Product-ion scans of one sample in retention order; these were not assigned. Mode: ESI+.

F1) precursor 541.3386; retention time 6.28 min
106.0533;81, 141.0944;107, 160.0801;94, 172.0896;78, 173.0681;62, 179.0714;88, 198.1026;107, 229.9876;101, 253.1534;78, 257.8411;110, 263.9440;104, 280.1741;68, 291.2033;58, 301.1536;101, 312.1135;81, 337.1212;71, 339.2175;58, 339.2933;84, 359.2081;68, 370.9279;65, 397.1697;58, 398.1924;58, 406.9017;71, 427.1290;78, 427.6876;84, 437.2160;110, 439.1748;62, 439.2051;62, 441.1203;68, 449.1982;101, 485.2709;62, 487.1972;78, 492.2543;78, 510.6086;88, 539.2757;104, 541.3427;1000

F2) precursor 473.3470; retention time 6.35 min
85.0231;60, 85.0848;55, 93.0710;75, 106.0739;52, 117.0923;92, 147.1206;50, 151.1467;62, 158.9156;52, 159.9944;45, 169.0481;47, 173.0216;57, 188.0982;100, 227.0925;60, 227.9636;52, 230.1425;57, 240.1002;85, 249.1916;80, 286.2461;42, 296.2045;72, 299.2479;42, 313.2620;42, 345.2187;70, 345.2493;157, 346.2409;42, 364.9321;52, 400.6516;42, 409.9688;80, 415.2147;85, 433.2316;102, 442.0502;42, 442.3385;55, 449.2808;57, 454.3977;42, 464.8141;45, 471.2694;42, 473.3472;1000

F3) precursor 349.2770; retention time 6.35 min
121.1006;85, 123.0835;112, 125.0377;79, 138.1047;51, 145.1052;57, 151.0812;66, 172.9528;69, 179.0713;51, 179.1445;350, 199.1689;76, 207.1758;66, 221.0584;54, 272.0801;82, 289.2231;76, 293.1272;85, 293.2132;94, 294.2134;66, 331.2686;66, 347.1906;60, 347.2377;106, 347.3036;82, 349.2772;1000

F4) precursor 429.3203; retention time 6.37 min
158.9683;23, 200.0461;32, 293.2131;22, 317.1103;26, 328.7482;31, 328.8884;23, 341.1988;23, 375.2357;26, 381.2760;26, 391.1038;29, 401.2249;44, 427.2299;25, 427.3396;25, 429.3221;1000

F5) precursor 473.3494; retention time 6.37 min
83.0848;44, 99.9875;33, 102.0776;38, 105.0713;79, 111.1142;40, 136.0535;37, 139.0804;77, 140.0658;30, 141.0039;30, 159.0806;30, 165.0944;49, 175.1487;45, 209.0776;45, 211.2222;38, 215.9948;28, 244.9688;59, 257.0074;35, 299.2596;38, 319.0165;33, 334.8455;33, 340.2300;37, 346.9192;56, 355.0874;40, 369.1552;42, 371.1102;30, 388.8380;38, 411.3042;42, 415.2240;40, 433.2381;63, 446.0615;38, 447.2028;30, 470.2753;58, 470.3323;82, 471.0190;42, 471.3358;47, 473.3494;1000

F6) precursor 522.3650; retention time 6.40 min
86.0972;286, 88.0436;139, 104.1090;422, 105.1114;62, 106.0366;71, 133.0889;103, 144.0989;56, 169.0174;86, 178.0217;56, 181.1003;59, 183.9463;103, 184.0754;625, 219.0729;65, 224.0411;68, 252.1572;89, 299.0082;65, 302.1124;68, 327.2703;86, 333.0747;86, 341.3104;209, 353.3223;65, 357.2496;127, 373.0312;68, 392.9279;65, 415.1776;80, 433.2464;89, 435.1764;65, 455.2587;65, 455.3447;89, 460.3113;80, 463.2245;68, 504.3453;80, 505.2939;68, 505.5556;59, 506.2887;103, 522.3602;1000

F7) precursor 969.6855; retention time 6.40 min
104.1074;99, 142.0380;102, 150.0203;102, 211.1450;65, 215.1514;58, 229.1250;58, 265.2589;68, 321.9113;72, 355.9047;75, 401.0067;58, 463.2006;99, 473.3088;65, 495.2971;75, 515.1687;61, 526.3047;68, 527.0669;78, 533.3113;78, 544.2622;78, 545.3016;68, 581.1549;61, 583.1942;75, 603.7269;58, 633.6658;82, 676.4298;58, 694.8639;119, 701.0445;58, 709.4044;61, 792.2742;72, 830.4719;65, 862.3859;61, 866.1714;78, 867.0849;72, 877.6701;61, 921.4360;99, 965.7454;72, 969.6838;1000

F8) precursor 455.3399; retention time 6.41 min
80.9497;72, 89.0525;57, 115.0385;66, 140.0707;97, 142.0250;63, 173.0490;66, 198.0574;69, 205.9913;60, 216.0636;104, 228.0053;53, 258.8243;76, 273.1306;53, 282.2860;214, 283.2804;63, 283.9326;91, 302.8987;79, 313.2009;69, 313.2295;135, 313.2790;1000, 314.2758;72, 315.2833;88, 357.8980;79, 393.2398;88, 400.1280;85, 413.1943;113, 422.5174;69, 436.2889;182, 437.2873;176, 439.3300;72, 453.3059;97, 455.3369;97

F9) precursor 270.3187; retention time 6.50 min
85.0609;710, 125.0329;839, 158.1495;677, 179.0932;1000, 195.0644;581, 199.1410;677, 224.1126;807, 246.0815;935, 248.1306;710, 250.0446;516

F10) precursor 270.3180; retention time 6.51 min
83.0863;26, 85.0301;24, 95.0867;20, 98.1066;16, 111.1144;22, 125.1357;20, 147.0056;16, 158.9936;19, 168.0409;21, 181.0520;43, 185.0968;17, 190.0938;23, 221.1548;25, 230.1370;40, 231.1329;15, 243.9371;21, 250.2264;27, 251.2041;22, 253.1793;22, 270.3190;1000

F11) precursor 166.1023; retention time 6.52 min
84.9561;102, 107.0631;87, 121.1042;54, 124.0856;533, 125.0546;78, 125.0962;180, 140.0005;63, 143.9968;75, 148.0845;63, 155.1107;69, 166.0992;1000

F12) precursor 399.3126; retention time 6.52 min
85.0319;110, 86.9728;35, 173.0693;46, 245.1301;56, 247.0209;33, 263.9619;39, 287.1407;54, 291.2031;39, 301.1049;58, 311.0446;35, 323.2394;33, 328.1700;42, 336.0906;48, 340.1521;37, 354.9216;31, 357.2538;48, 359.2189;35, 360.0182;44, 369.0254;81, 379.3291;40, 381.7516;64, 397.2145;40, 397.2946;62, 399.3125;1000

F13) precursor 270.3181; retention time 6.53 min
85.1012;52, 86.1052;27, 90.9650;17, 118.9200;26, 135.0004;38, 135.1199;23, 147.1188;26, 151.9860;20, 153.1255;19, 164.0628;29, 181.0974;18, 190.9531;21, 193.0490;25, 208.1302;22, 217.1869;17, 227.8515;30, 229.0786;16, 229.1347;24, 231.1437;30, 238.8258;18, 248.9761;15, 270.3182;1000

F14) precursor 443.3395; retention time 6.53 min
95.0475;54, 95.1120;60, 125.0825;38, 133.1075;36, 137.0951;68, 147.0160;58, 149.1222;64, 161.1322;34, 165.0884;40, 191.0792;56, 207.0792;44, 211.9976;58, 214.2314;52, 217.0652;60, 221.0169;34, 239.2433;44, 247.1956;50, 263.9594;38, 268.2514;40, 269.1852;46, 273.0650;46, 313.9710;62, 341.2121;46, 343.2224;48, 346.0261;34, 346.2056;60, 357.2811;46, 368.1697;42, 375.2531;42, 385.4085;42, 399.2363;34, 416.1631;52, 424.3394;36, 441.1101;64, 441.3340;66, 443.3389;1000

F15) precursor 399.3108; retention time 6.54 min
85.0300;81, 172.1246;51, 208.9789;49, 262.9339;94, 263.1993;70, 283.2679;54, 287.1290;46, 290.8819;67, 303.1643;78, 331.2327;57, 331.9472;62, 337.0883;86, 341.2635;54, 361.2659;62, 363.0405;78, 377.9966;78, 379.2534;57, 381.3093;43, 382.4067;46, 383.3335;49, 392.2160;67, 397.1945;70, 399.3134;1000

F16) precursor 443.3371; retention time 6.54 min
134.9533;51, 136.0753;49, 155.0172;121, 182.0148;30, 192.1617;46, 199.0482;69, 211.1471;40, 217.0767;37, 227.1792;30, 229.0546;52, 239.1444;39, 245.1856;52, 255.1241;30, 257.0878;62, 269.9161;32, 287.0022;44, 299.2451;39, 300.2659;30, 330.8748;56, 344.2301;29, 354.1639;35, 357.2550;35, 361.7257;51, 394.3249;61, 396.3116;34, 405.2982;35, 410.4193;44, 441.3155;34, 441.8128;29, 443.3374;1000

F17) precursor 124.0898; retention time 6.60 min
83.0580;14, 124.0879;1000

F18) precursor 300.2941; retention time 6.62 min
95.0850;43, 97.0997;69, 99.1095;60, 109.0983;35, 118.9216;65, 123.1190;48, 127.1120;48, 131.9026;41, 134.0886;45, 190.9660;45, 223.1163;39, 253.2567;80, 258.9819;69, 261.1685;78, 265.2607;41, 268.1515;71, 275.2678;58, 282.2844;117, 282.3140;89, 283.1505;50, 283.2661;89, 300.2932;1000

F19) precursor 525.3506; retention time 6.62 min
87.0353;58, 88.0381;56, 89.0577;72, 104.1086;103, 106.0497;56, 119.9601;63, 126.0341;56, 133.0921;61, 149.0604;58, 173.0223;61, 183.0412;56, 184.0749;121, 184.2284;68, 205.1260;70, 233.1768;110, 243.0397;56, 291.2043;100, 302.7152;63, 315.2967;63, 326.2798;58, 341.3067;203, 342.3049;56, 343.3143;70, 357.2985;63, 372.9223;56, 447.3065;86, 509.4076;82, 509.4451;119, 510.4107;156, 511.4168;77, 522.3515;58, 523.1055;70, 523.2842;65, 523.3212;103, 523.5144;65, 525.3513;1000

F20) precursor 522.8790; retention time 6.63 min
83.0903;593, 88.0397;356, 101.0945;407, 104.1046;508, 132.0642;339, 145.1236;322, 152.0085;373, 156.0381;542, 173.0252;593, 175.1377;797, 179.0197;322, 184.0704;322, 186.1257;983, 239.1539;356, 244.1688;508, 246.0542;542, 252.9766;373, 257.1282;491, 273.1845;407, 281.2145;407, 285.8967;305, 302.2169;339, 320.8798;373, 337.0636;322, 341.3136;1000, 343.1946;322, 354.3016;627, 389.2235;373, 393.3029;356, 394.2261;390, 398.1577;322, 425.2807;593, 427.2843;373, 466.2311;356, 521.3004;695

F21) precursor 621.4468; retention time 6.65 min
164.9621;56, 168.0044;51, 185.9547;61, 206.9709;38, 208.9247;38, 212.9190;49, 243.9449;49, 245.9400;89, 246.9255;88, 247.9362;109, 250.9132;46, 252.9337;42, 263.9500;45, 266.9313;55, 269.9382;68, 285.9550;107, 288.9403;47, 289.9456;184, 290.9265;108, 327.1795;52, 329.9669;47, 330.9620;47, 331.9518;114, 353.9579;52, 393.9761;170, 413.9759;191, 415.9755;106, 457.9808;45, 475.9987;170, 477.9931;105, 540.0135;306, 558.0122;88, 559.0428;44, 619.3662;82, 619.4461;1000, 621.4429;93

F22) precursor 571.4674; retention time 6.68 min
80.9480;71, 89.0600;475, 90.0640;76, 120.9840;114, 133.0913;412, 142.9682;105, 177.1173;286, 199.0953;92, 226.9366;71, 255.0229;76, 259.1406;118, 299.2153;76, 314.2873;126, 314.9125;101, 317.2070;126, 345.1674;151, 371.2331;1000, 372.2393;374, 374.2328;76, 407.1574;84, 412.1610;105, 417.0547;84, 435.8519;71, 442.2642;92, 465.2424;71, 484.2449;71, 525.9422;67, 553.4021;80, 554.4337;76, 555.4453;88, 556.4316;88, 559.2042;114, 569.2604;67, 569.3760;80, 569.6221;126, 571.4694;462

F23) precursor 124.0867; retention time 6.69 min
83.0627;55, 117.8706;25, 124.0888;1000

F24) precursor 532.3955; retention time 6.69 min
104.1064;46, 132.0119;56, 181.0100;46, 206.0887;54, 279.2815;59, 283.2518;46, 295.1331;69, 298.2841;72, 298.9837;41, 312.0791;48, 318.3128;46, 324.1274;41, 330.9058;46, 378.8885;54, 380.8589;56, 382.9090;35, 410.9073;56, 417.1871;46, 434.1924;67, 456.3247;48, 485.2277;37, 493.2857;41, 494.2480;41, 512.7096;37, 527.6372;39, 529.2949;63, 532.4014;1000

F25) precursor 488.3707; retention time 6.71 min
85.0559;61, 125.0300;77, 160.9824;48, 162.1150;207, 182.0910;64, 183.0784;61, 192.0398;66, 194.0848;48, 246.2306;48, 258.0569;48, 272.7292;77, 300.8700;42, 310.7233;74, 313.2775;80, 313.8736;64, 314.2938;53, 330.1332;48, 344.1720;61, 368.8760;48, 370.3571;48, 374.2417;48, 374.2891;53, 435.3281;64, 436.5049;93, 439.1975;48, 439.9888;42, 443.2630;42, 445.2736;42, 447.2443;53, 460.8920;53, 485.3673;50, 488.3653;1000

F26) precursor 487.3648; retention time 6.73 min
130.0241;25, 162.1104;30, 164.9285;33, 210.1590;28, 221.1048;32, 238.9574;36, 258.1037;21, 276.2096;28, 299.2623;25, 313.0835;35, 313.1559;29, 313.2770;102, 314.2796;49, 323.0903;22, 333.1491;28, 337.1108;19, 337.2087;19, 342.3123;41, 354.2848;21, 393.2241;19, 419.1540;23, 424.1823;21, 425.2214;23, 443.2374;30, 444.7537;35, 446.2682;23, 447.2244;28, 449.2608;23, 466.2760;19, 471.2493;21, 484.2290;32, 485.2245;49, 485.2739;19, 487.3656;1000

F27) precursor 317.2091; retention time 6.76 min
90.9785;62, 106.0532;77, 149.0633;1000, 150.0361;65, 150.0603;58, 185.9582;55, 238.1097;49, 244.9958;71, 250.0034;71, 275.1313;65, 306.2268;89, 317.2104;240

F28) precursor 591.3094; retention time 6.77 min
97.0590;33, 99.0467;34, 111.1179;33, 125.0823;47, 136.0791;34, 172.1040;39, 180.1049;79, 181.0887;34, 199.1212;32, 210.1242;66, 223.0987;30, 236.0939;37, 246.1385;37, 264.0664;37, 267.2128;47, 285.1744;38, 293.9834;43, 299.1429;34, 301.1556;110, 302.1625;57, 303.1480;39, 303.1765;138, 310.3166;38, 333.3978;37, 343.1706;1000, 344.1733;254, 360.2201;32, 367.0259;38, 408.2349;35, 410.9770;35, 420.2812;38, 444.2302;32, 467.2484;49, 468.2477;59, 499.7447;33, 589.3120;71

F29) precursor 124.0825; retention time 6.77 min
82.0678;550, 83.0602;1000, 116.9729;500

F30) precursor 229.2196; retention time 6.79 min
75.0443;38, 83.0845;122, 85.0662;65, 85.0994;53, 86.1055;49, 89.0592;53, 90.9773;44, 95.0258;64, 95.0862;42, 97.0661;120, 102.0584;42, 103.0802;73, 107.0594;42, 113.0534;47, 115.0782;58, 117.0886;40, 124.0871;49, 125.1010;44, 129.1295;56, 131.1074;102, 135.1051;33, 139.1140;54, 140.1425;42, 141.0058;49, 145.1264;34, 148.0905;54, 149.1324;38, 153.1257;78, 163.1357;47, 173.1562;58, 191.1821;44, 192.1646;42, 196.1555;38, 212.0996;58, 215.1114;45, 229.2199;1000

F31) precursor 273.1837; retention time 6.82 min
85.0259;63, 89.0650;93, 124.0883;83, 147.0646;140, 205.1456;77, 212.2113;160, 229.2230;53, 230.1430;90, 230.2230;210, 231.0795;83, 231.2283;83, 248.2316;157, 256.2694;110, 271.1683;83, 271.3228;130, 273.1837;1000

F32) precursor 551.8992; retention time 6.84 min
98.9887;473, 101.0729;419, 117.0938;1000, 118.0996;324, 128.9517;311, 158.1252;257, 161.1341;257, 170.0584;500, 173.1187;446, 177.1166;567, 179.0127;392, 179.0848;351, 184.0746;459, 186.1317;473, 198.9884;392, 215.1431;419, 216.9838;351, 242.2843;324, 252.1584;324, 256.1314;365, 280.8550;365, 303.1832;284, 313.2037;473, 331.2166;432, 348.7028;270, 367.2155;351, 367.2993;270, 369.1992;324, 395.2868;284, 426.3045;270, 536.2954;311, 536.3528;311, 536.4024;311, 548.5057;446, 549.2621;297, 549.2931;365

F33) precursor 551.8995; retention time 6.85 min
113.0587;287, 117.0924;1000, 123.1158;309, 127.1511;372, 154.0382;266, 157.0430;234, 164.9357;234, 184.0748;766, 185.0671;298, 187.1345;319, 195.9682;213, 231.0931;309, 237.9866;277, 247.7744;181, 260.0458;245, 262.9211;245, 270.1533;255, 272.2536;266, 283.1862;255, 293.2802;192, 296.1551;255, 331.2083;181, 331.9449;447, 345.1639;234, 355.3234;277, 370.3512;223, 388.8693;309, 494.4751;298, 495.2410;255, 549.3375;255, 550.2595;192

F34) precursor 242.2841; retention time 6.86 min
83.0883;74, 104.0606;94, 159.0921;53, 169.9787;80, 183.0847;97, 197.0972;64, 242.2881;1000

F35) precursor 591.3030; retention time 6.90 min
124.0768;69, 151.0785;37, 163.0183;34, 164.0622;34, 211.0948;39, 211.1267;49, 213.1384;37, 258.2835;32, 275.1088;34, 280.1454;49, 299.1391;43, 301.1592;239, 302.1576;34, 303.1724;79, 304.1707;32, 327.0155;42, 329.1379;46, 335.2001;35, 343.1710;1000, 344.1729;259, 346.1902;31, 388.2233;48, 394.2222;37, 406.2215;77, 463.2190;40, 464.1920;32, 464.2343;96, 465.2478;62, 466.2064;42, 467.2509;65, 520.2699;51, 522.8622;45, 588.0550;39, 589.2972;40, 589.3575;63, 589.4191;55

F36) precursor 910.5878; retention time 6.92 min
158.9671;224, 168.9385;367, 233.1623;214, 242.1318;327, 245.0233;214, 267.1261;255, 297.0535;388, 322.1441;255, 336.2260;224, 395.2267;306, 417.1431;245, 419.2838;194, 486.2811;275, 515.0643;275, 525.3516;275, 534.5448;245, 535.2335;194, 539.3553;194, 586.3703;204, 590.1558;194, 661.2806;275, 675.5467;194, 683.1312;214, 701.4019;367, 723.8834;204, 805.5369;469, 812.4258;296, 813.6161;408, 831.2766;275, 850.3011;214, 863.5603;724, 864.5756;480, 891.5328;204, 893.6975;204, 906.6371;429, 910.5753;1000

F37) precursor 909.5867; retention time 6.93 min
87.0433;194, 173.0176;60, 212.1066;42, 236.1277;44, 262.9588;64, 285.9972;44, 302.8478;82, 371.2520;57, 375.2178;68, 399.3277;68, 452.3178;44, 465.2327;38, 465.9375;51, 472.1605;46, 485.2120;55, 501.0197;42, 506.2961;57, 510.8998;38, 528.3685;51, 628.5318;38, 645.6335;60, 659.1679;46, 685.5841;38, 701.8092;51, 705.4323;40, 763.5104;75, 809.0826;38, 831.5993;46, 855.8167;62, 863.5886;185, 880.9380;53, 905.6243;143, 906.3614;42, 906.6345;139, 907.6536;71, 909.5833;1000

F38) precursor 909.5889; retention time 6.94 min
120.9948;58, 137.0574;33, 204.0883;42, 238.9723;40, 251.1136;49, 265.2734;40, 311.1936;42, 367.1805;42, 382.1969;34, 387.2617;51, 393.2391;36, 410.2049;34, 459.1095;33, 504.3349;58, 520.2736;72, 555.2678;38, 609.4236;54, 633.3950;34, 672.7216;42, 705.4197;60, 721.8768;53, 738.9353;42, 746.5234;42, 781.2698;36, 791.9955;60, 805.5104;40, 808.4927;34, 811.0042;34, 863.5607;140, 865.5858;40, 887.4982;47, 905.5645;47, 905.6475;62, 906.6536;33, 907.6163;42, 909.5878;1000

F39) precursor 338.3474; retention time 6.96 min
84.0779;100, 125.0298;84, 125.1345;111, 128.1071;232, 135.1182;147, 147.1169;121, 148.1268;84, 149.1042;142, 153.1633;84, 182.0209;100, 189.0575;163, 189.1103;137, 208.0795;95, 209.0769;168, 236.2321;126, 243.0979;111, 264.0252;142, 268.9166;158, 273.0140;111, 283.1768;153, 303.1711;126, 311.1838;84, 321.1195;116, 324.3064;168, 329.2006;95, 331.1602;100, 333.2097;200, 336.1895;84, 338.3464;1000

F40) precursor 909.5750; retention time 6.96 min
187.9677;346, 197.0146;404, 200.8965;404, 224.8809;558, 245.0482;404, 255.0668;365, 277.1270;385, 313.8904;404, 342.0715;442, 345.0497;500, 363.0598;346, 368.9702;365, 381.0986;404, 401.1309;423, 461.2098;365, 487.3387;442, 518.1683;461, 519.2028;500, 524.0792;442, 526.2796;385, 557.1248;481, 582.2207;346, 677.9146;346, 784.3294;346, 805.4860;385, 805.5683;365, 806.5251;577, 862.9868;404, 864.5079;385, 864.5913;404, 865.4392;404, 870.9794;365, 892.9923;673, 905.6322;1000, 906.6462;423, 908.0739;500

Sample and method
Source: Homo sapiens
MS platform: impact
Clinical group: healthy
Time: day 18
Material: feces
Extract: ethanol-water (9:1)
Method: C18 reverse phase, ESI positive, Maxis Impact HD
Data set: Malawi Legume Study
Accession: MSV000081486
